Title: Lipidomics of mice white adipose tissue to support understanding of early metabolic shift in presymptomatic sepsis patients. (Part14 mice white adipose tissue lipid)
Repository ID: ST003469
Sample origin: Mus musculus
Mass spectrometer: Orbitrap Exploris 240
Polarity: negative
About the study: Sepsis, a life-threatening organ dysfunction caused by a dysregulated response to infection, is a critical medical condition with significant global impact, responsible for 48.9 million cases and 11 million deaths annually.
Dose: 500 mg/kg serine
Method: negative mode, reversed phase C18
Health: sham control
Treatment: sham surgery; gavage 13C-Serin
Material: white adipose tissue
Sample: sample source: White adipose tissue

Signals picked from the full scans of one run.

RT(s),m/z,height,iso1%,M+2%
391,842.147,5.2e5,81,61
391,812.033,5.1e5,41,-
391,826.099,4.7e5,76,-
391,775.066,4.6e5,57,-
392,878.076,4.8e5,59,56
392,876.575,4.2e5,57,-
392,626.236,3.4e5,-,-
392,201.071,3.2e5,-,-
392,524.080,2.8e5,-,-
392,758.534,2.6e5,-,-
392,492.109,2.2e5,-,-
393,773.068,7.2e5,-,-
393,205.840,5.4e5,-,-
393,628.234,3.9e5,-,-
393,661.109,3.4e5,-,-
393,594.060,8.8e5,-,-
393,203.074,5.7e5,-,-
393,595.057,5.6e5,-,-
393,567.088,4.8e5,-,-
393,553.233,4.7e5,-,-
393,662.108,2.8e5,-,-
393,227.496,2.0e5,-,-
393,227.491,1.7e5,-,-
394,555.230,5.5e5,-,-
394,207.837,5.3e5,-,-
394,788.545,4.9e5,67,-
394,611.132,4.0e5,-,-
394,592.194,3.2e5,-,-
394,636.265,3.1e5,-,-
394,591.198,2.8e5,-,-
394,998.489,2.5e5,-,-
394,930.502,2.0e5,-,-
394,868.531,5.7e5,30,-
394,590.197,3.9e5,-,-
394,808.548,2.7e5,-,-
394,365.883,1.8e5,-,-
395,229.920,3.8e5,-,-
395,231.918,2.5e5,-,-
395,624.205,1.9e5,-,-
395,880.213,1.8e5,-,-
395,571.192,1.7e5,-,-
396,569.195,2.9e5,-,-
396,804.107,2.9e5,-,-
396,434.872,1.8e5,-,-
396,604.220,1.6e5,-,-
396,806.103,1.5e5,75,-
396,217.866,6.6e5,-,-
396,599.228,5.2e5,-,-
396,288.936,4.8e5,-,-
396,629.474,4.1e5,37,-
396,239.903,3.3e5,-,-
396,440.889,3.2e5,-,-
396,790.514,3.0e5,-,-
396,602.456,2.8e5,-,-
396,780.575,2.6e5,-,-
396,248.960,2.4e5,-,-
396,612.484,2.3e5,-,-
396,208.977,2.2e5,-,-
396,372.901,2.1e5,-,-
396,593.335,2.1e5,-,-
396,940.575,2.0e5,-,-
396,603.458,1.8e5,-,-
396,378.918,1.7e5,-,-
396,320.886,1.6e5,-,-
396,226.966,1.5e5,-,-
396,598.229,1.4e5,-,-
396,681.475,1.3e5,-,-
397,207.976,5.5e5,-,-
397,712.453,1.8e5,-,-
397,570.846,1.6e5,-,-
397,772.557,1.6e5,-,-
398,215.868,9.3e5,-,-
398,205.988,7.2e5,-,-
398,241.946,5.1e5,-,-
398,576.275,4.8e5,-,-
398,231.932,3.9e5,-,-
398,227.894,3.7e5,-,-
398,554.221,3.7e5,-,-
398,420.841,3.2e5,-,-
398,343.995,2.7e5,-,-
398,519.327,2.7e5,42,47
398,563.228,2.2e5,-,-
398,307.937,1.8e5,-,-
398,247.983,1.7e5,-,-
398,473.283,1.5e5,-,-
398,579.224,1.4e5,-,-
398,530.270,8.1e5,47,13
398,297.153,8.1e5,18,-
398,560.211,5.2e5,30,-
398,685.377,2.4e5,43,33
398,305.215,2.2e5,-,-
398,695.406,1.8e5,39,-
398,953.123,1.6e5,78,-
398,941.577,1.5e5,90,-
398,896.566,1.4e5,-,-
399,887.670,8.6e5,66,20
399,339.200,8.3e5,24,-
399,485.273,7.6e5,-,-
399,620.282,7.2e5,41,-
399,514.275,6.3e5,44,13
399,609.257,5.9e5,-,-
399,530.353,5.9e5,-,-
399,545.346,4.7e5,-,-
399,265.148,4.4e5,-,-
399,575.357,4.0e5,33,-
399,291.200,3.9e5,22,-
399,309.174,3.1e5,-,-
399,293.179,2.3e5,-,-
399,544.350,2.2e5,-,-
399,574.361,2.1e5,-,-
399,619.286,1.7e5,-,-
399,812.483,1.5e5,-,-
399,222.028,1.5e5,-,-
399,634.334,1.4e5,-,-
399,381.231,1.4e5,-,-
400,586.461,9.3e5,36,31
400,596.489,8.3e5,34,12
400,590.333,6.3e5,-,-
400,613.480,6.0e5,43,13
400,664.477,5.8e5,36,11
400,885.549,5.7e5,59,22
400,277.184,4.8e5,13,-
400,856.455,4.2e5,44,-
400,931.678,4.2e5,64,-
400,312.172,3.2e5,-,-
400,563.334,2.7e5,42,-
400,353.200,2.6e5,-,-
400,597.304,2.4e5,-,-
400,550.484,2.4e5,28,-
400,828.462,2.4e5,59,-
400,624.305,2.4e5,46,41
400,755.567,1.7e5,-,-
400,779.522,1.7e5,40,-
400,337.205,1.5e5,-,-
400,778.444,1.5e5,-,-
400,505.351,1.4e5,-,-
400,522.195,1.7e5,-,-
400,838.377,1.4e5,-,-
400,955.121,1.4e5,-,-
401,737.536,7.9e5,39,40
401,892.488,3.1e5,62,32
401,892.426,3.1e5,41,-
401,747.518,1.6e5,-,-
401,840.413,1.5e5,49,-
402,762.468,6.6e5,43,16
402,824.439,4.6e5,46,13
402,830.455,2.0e5,37,-
402,815.552,8.9e5,47,13
402,764.555,2.6e5,-,-
402,1397.049,1.9e5,101,57
402,839.406,1.5e5,-,-
402,861.543,1.4e5,74,77
402,805.524,1.3e5,56,-
403,877.523,5.1e5,47,18
403,799.525,2.1e5,-,-
403,1013.496,1.4e5,37,-
404,945.510,2.3e5,59,26
404,627.369,2.2e5,-,-
404,939.160,6.6e5,85,69
404,794.554,4.5e5,50,20
404,859.533,3.4e5,53,-
404,883.539,2.1e5,48,-
405,636.263,3.2e5,-,-
405,623.395,2.5e5,37,23
405,712.492,1.9e5,40,-
406,817.157,7.9e5,70,67
406,758.533,6.1e5,46,-
406,727.107,4.4e5,58,47
406,638.260,1.8e5,-,-
406,555.407,1.7e5,33,-
407,626.233,3.8e5,27,74
407,808.549,1.6e5,52,-
407,763.511,1.4e5,-,-
408,918.547,5.8e5,56,25
408,738.507,5.6e5,43,16
408,980.517,3.7e5,54,26
408,840.530,2.2e5,51,47
408,1048.505,1.7e5,69,27
408,986.534,1.4e5,56,26
408,765.576,2.9e5,46,15
410,803.104,4.1e5,78,65
411,770.512,3.1e5,53,25
412,880.486,1.4e5,54,25
412,818.515,2.5e5,38,-
413,732.495,2.4e5,63,-
413,271.921,1.7e5,-,-
416,885.549,2.1e5,58,17
416,836.581,1.9e5,50,-
416,944.563,1.6e5,-,-
417,828.541,1.8e5,-,-
417,263.889,1.5e5,-,-
417,502.137,2.7e5,-,-
417,261.892,2.4e5,-,-
417,714.551,1.3e5,51,-
418,820.570,4.0e5,53,28
418,664.332,2.0e5,41,64
418,698.293,1.5e5,42,69
418,704.264,1.4e5,37,-
419,504.135,1.9e5,-,-
419,219.845,7.5e5,-,-
419,221.842,5.5e5,-,-
419,877.125,1.5e5,76,72
419,209.834,1.3e5,-,-
420,788.543,4.1e5,46,17
421,255.822,1.6e5,-,-
422,856.510,2.8e5,56,17
422,696.497,2.3e5,48,-
422,773.581,1.6e5,55,-
422,979.453,1.3e5,-,-
422,722.536,1.3e5,46,-
423,492.109,2.1e5,-,-
423,494.106,1.7e5,34,40
423,257.819,1.6e5,-,-
423,712.491,5.6e5,49,19
423,207.837,3.6e5,-,-
423,205.840,3.6e5,-,-
423,902.591,2.6e5,57,16
423,918.483,2.0e5,62,23
425,616.229,1.6e5,31,44
425,614.236,1.4e5,-,-
427,644.466,4.7e5,44,-
427,586.460,2.6e5,46,39
427,796.549,1.8e5,70,-
427,767.519,1.8e5,-,-
427,1036.460,1.7e5,55,-
427,913.522,1.6e5,31,-
427,967.470,1.6e5,-,-
428,906.502,6.7e5,50,18
428,974.488,3.4e5,50,21
428,651.349,3.0e5,-,-
428,710.193,2.7e5,52,93
428,550.484,1.4e5,53,-
429,720.222,9.1e5,50,58
429,730.251,9.1e5,55,28
429,906.118,8.1e5,65,78
429,596.489,5.0e5,41,11
429,661.378,3.7e5,41,38
429,701.297,3.6e5,50,31
429,671.407,2.7e5,41,-
429,653.346,2.0e5,32,-
429,814.561,1.8e5,-,-
429,786.564,1.7e5,50,-
429,981.521,1.5e5,50,-
429,1042.477,1.4e5,55,-
429,887.193,7.7e5,72,58
429,916.147,6.0e5,71,58
429,766.515,4.0e5,-,-
429,912.518,2.9e5,-,-
429,896.089,2.6e5,85,-
429,828.507,2.1e5,47,-
429,613.480,1.5e5,-,-
429,860.504,1.4e5,-,-
429,1035.458,1.3e5,-,-
430,526.484,5.5e5,40,9
430,664.477,3.6e5,43,-
430,898.087,3.4e5,63,44
430,793.534,1.7e5,51,-
430,621.305,1.6e5,-,-
430,768.515,1.5e5,-,-
431,818.158,1.9e5,82,52
431,863.162,1.8e5,70,62
431,589.480,6.4e5,33,-
432,554.479,4.8e5,38,10
432,1030.467,1.6e5,-,-
432,544.450,1.4e5,45,48
433,1083.493,3.1e5,56,-
433,622.466,2.9e5,43,-
433,571.469,1.5e5,-,-
433,943.506,1.4e5,60,53
433,1015.507,5.6e5,68,-
433,1021.522,2.5e5,66,17
433,817.158,2.5e5,-,-
434,861.551,3.2e5,60,-
434,893.155,3.0e5,88,75
434,985.471,1.9e5,-,-
434,984.465,1.8e5,-,-
435,738.507,6.4e5,53,18
435,615.496,3.1e5,33,-
435,491.359,2.3e5,42,-
435,983.518,1.7e5,-,-
435,371.065,1.3e5,29,-
436,666.492,9.8e5,49,12
436,588.476,4.0e5,-,-
436,297.047,1.6e5,-,-
436,898.482,1.4e5,58,-
436,598.505,9.2e5,43,12
436,892.464,2.9e5,-,-
436,884.518,1.7e5,-,-
436,1018.491,1.4e5,-,-
437,824.580,1.9e5,47,-
438,816.530,5.9e5,50,47
438,830.494,4.8e5,54,-
438,1024.504,3.7e5,56,22
438,962.534,3.5e5,46,22
438,1031.537,2.1e5,52,-
438,1085.476,1.6e5,-,-
438,878.522,2.4e5,65,30
438,910.522,2.0e5,-,-
438,893.469,1.7e5,29,-
438,946.493,1.4e5,56,-
439,843.549,2.6e5,-,-
440,760.513,5.3e5,61,-
440,1086.476,2.0e5,-,-
440,940.540,1.6e5,74,42
440,738.468,1.3e5,50,-
440,574.460,6.5e5,43,38
440,538.484,6.3e5,39,-
440,601.480,3.0e5,43,13
441,673.377,4.4e5,39,32
441,683.406,2.7e5,42,-
441,911.570,2.5e5,71,-
441,1017.485,2.0e5,-,-
441,663.349,1.9e5,-,-
441,665.346,1.3e5,42,-
444,746.512,7.4e5,-,-
444,662.476,3.2e5,41,14
447,708.497,3.8e5,44,-
447,748.553,2.8e5,-,-
447,798.565,1.8e5,44,-
448,982.533,3.1e5,-,-
449,923.077,1.9e5,-,-
449,815.504,1.7e5,-,-
449,988.549,1.4e5,-,-
449,896.188,4.4e5,-,-
449,203.087,4.2e5,-,-
449,231.932,2.0e5,-,-
449,597.485,1.5e5,-,-
449,1050.520,1.4e5,68,42
450,932.104,9.1e5,85,77
450,861.550,8.1e5,47,18
450,947.181,7.6e5,80,65
450,920.562,5.8e5,52,13
450,897.187,4.3e5,79,44
450,924.076,1.8e5,87,49
450,793.138,1.8e5,39,-
450,962.080,1.7e5,91,53
450,922.074,1.7e5,-,-
450,653.088,1.6e5,65,-
450,671.099,1.3e5,-,-
451,728.108,7.6e5,-,-
451,815.178,6.3e5,76,-
451,893.155,3.1e5,-,-
451,903.153,3.0e5,72,-
451,918.482,3.0e5,53,33
451,983.537,1.8e5,46,-
451,842.546,1.8e5,-,-
451,986.469,1.4e5,58,-
451,580.495,6.3e5,38,13
451,744.562,5.5e5,58,17
451,856.510,4.8e5,51,23
451,648.482,3.1e5,41,-
451,936.104,1.5e5,58,-
451,924.496,1.4e5,-,-
451,931.151,1.3e5,53,-
451,956.122,1.3e5,47,-
452,727.107,9.9e5,-,-
452,786.527,3.1e5,54,-
452,697.500,2.1e5,-,-
452,953.121,2.1e5,81,99
452,570.466,1.6e5,48,27
452,894.481,1.5e5,61,-
453,729.107,5.8e5,50,24
453,749.134,4.0e5,32,-
453,894.156,2.5e5,91,-
453,832.510,1.8e5,53,-
453,806.572,1.7e5,-,-
453,685.151,1.4e5,69,-
454,939.538,2.1e5,-,-
454,814.541,1.5e5,51,-
455,1007.537,2.3e5,59,-
455,917.543,1.4e5,-,-
455,792.531,6.7e5,51,43
455,696.497,4.6e5,-,-
456,834.565,8.8e5,60,-
456,1000.504,4.8e5,-,-
456,938.534,4.7e5,-,-
456,860.519,2.5e5,-,-
456,1061.475,2.0e5,-,-
456,1068.493,1.6e5,74,-
456,954.508,1.4e5,-,-
457,658.482,4.9e5,-,-
457,854.522,3.8e5,-,-
457,505.051,1.9e5,-,-
457,599.098,1.6e5,34,-
457,758.191,1.5e5,-,-
457,948.490,1.5e5,70,-
457,893.085,2.8e5,-,-
457,874.159,2.7e5,80,39
457,819.549,2.6e5,-,-
457,993.486,2.3e5,71,25
457,887.528,1.8e5,38,-
457,829.193,1.8e5,76,-
457,922.494,1.6e5,-,-
457,797.164,1.4e5,54,-
458,713.146,6.7e5,72,55
458,593.122,4.1e5,50,-
458,894.082,3.6e5,59,-
458,1062.476,2.3e5,-,-
458,886.519,1.9e5,-,-
458,916.540,1.7e5,-,-
